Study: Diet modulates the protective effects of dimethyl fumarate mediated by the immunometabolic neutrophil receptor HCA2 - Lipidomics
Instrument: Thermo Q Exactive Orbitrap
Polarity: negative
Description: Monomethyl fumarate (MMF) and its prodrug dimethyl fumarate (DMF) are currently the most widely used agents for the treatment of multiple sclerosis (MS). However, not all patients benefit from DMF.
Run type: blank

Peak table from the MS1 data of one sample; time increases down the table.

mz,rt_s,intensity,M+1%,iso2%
604.872,1677,2.2e4,-,-
834.364,1677,2.0e4,-,-
1241.782,1677,2.0e4,-,-
860.567,1677,2.0e4,-,-
766.377,1677,1.9e4,-,-
1112.820,1679,2.8e4,-,-
740.848,1679,2.6e4,-,-
733.370,1679,2.0e4,-,-
662.382,1679,1.7e4,-,-
1223.024,1680,2.7e4,-,-
991.811,1680,2.6e4,-,-
1156.928,1680,2.6e4,-,-
1163.805,1680,2.5e4,-,-
944.661,1680,2.2e4,-,-
987.068,1680,2.2e4,-,-
784.536,1680,2.0e4,-,-
778.494,1680,1.9e4,-,-
715.118,1680,1.6e4,-,-
1476.724,1681,2.5e4,-,-
919.810,1681,2.4e4,-,-
1390.210,1681,2.3e4,-,-
1351.776,1681,2.3e4,-,-
1098.865,1683,2.8e4,-,-
750.462,1683,2.4e4,-,-
821.841,1683,2.3e4,-,-
855.617,1683,2.1e4,-,-
1218.783,1683,2.0e4,-,-
1283.789,1683,2.0e4,-,-
1270.773,1683,2.0e4,-,-
1419.767,1683,1.7e4,-,-
976.765,1683,1.6e4,-,-
1031.318,1684,2.5e4,-,-
1241.022,1684,2.3e4,-,-
936.342,1684,2.2e4,-,-
944.854,1684,2.2e4,-,-
687.760,1684,2.2e4,-,-
869.345,1684,2.0e4,-,-
566.900,1685,2.4e4,-,-
851.823,1687,2.5e4,-,-
646.940,1687,2.2e4,-,-
1365.975,1687,2.2e4,-,-
1038.326,1687,2.0e4,-,-
673.744,1687,1.8e4,-,-
896.837,1688,2.5e4,-,-
861.347,1688,2.5e4,-,-
1192.753,1688,2.2e4,-,-
731.835,1688,2.0e4,-,-
1286.770,1688,2.0e4,-,-
916.853,1688,1.9e4,-,-
1297.805,1688,1.6e4,-,-
699.480,1689,2.0e4,-,-
1250.707,1689,1.9e4,-,-
595.422,1689,1.8e4,-,-
1139.807,1691,2.5e4,-,-
537.769,1691,1.9e4,-,-
886.820,1691,1.8e4,-,-
1364.790,1692,2.4e4,-,-
906.067,1692,1.9e4,-,-
1265.983,1692,1.9e4,-,-
804.817,1692,1.6e4,-,-
876.352,1692,1.6e4,-,-
845.588,1693,2.7e4,-,-
908.779,1693,2.4e4,-,-
1476.723,1693,2.2e4,-,-
1608.708,1693,2.1e4,-,-
1316.777,1693,2.0e4,-,-
799.822,1693,1.9e4,-,-
808.838,1693,1.7e4,-,-
519.149,1695,2.2e4,-,-
1036.814,1695,2.1e4,-,-
736.829,1695,1.9e4,-,-
1025.804,1695,1.7e4,-,-
1044.833,1696,2.7e4,-,-
311.202,1696,1.8e4,-,-
1389.205,1696,1.7e4,-,-
1065.309,1696,1.7e4,-,-
1140.303,1696,1.6e4,-,-
827.354,1697,2.6e4,-,-
1554.735,1697,2.3e4,-,-
838.080,1697,1.8e4,-,-
742.874,1699,2.8e4,-,-
556.816,1699,2.1e4,-,-
889.601,1699,2.1e4,-,-
971.832,1699,2.0e4,-,-
691.452,1699,2.0e4,-,-
1417.238,1699,2.0e4,-,-
715.117,1699,1.8e4,-,-
986.880,1699,1.6e4,-,-
997.325,1700,1.9e4,-,-
1362.176,1700,1.8e4,-,-
695.403,1700,1.8e4,-,-
702.105,1700,1.7e4,-,-
600.854,1700,1.7e4,-,-
729.476,1700,1.7e4,-,-
872.616,1702,2.8e4,-,-
1279.084,1702,2.8e4,-,-
1073.812,1702,2.8e4,-,-
1205.774,1702,2.3e4,-,-
568.840,1702,2.2e4,-,-
790.521,1702,2.2e4,-,-
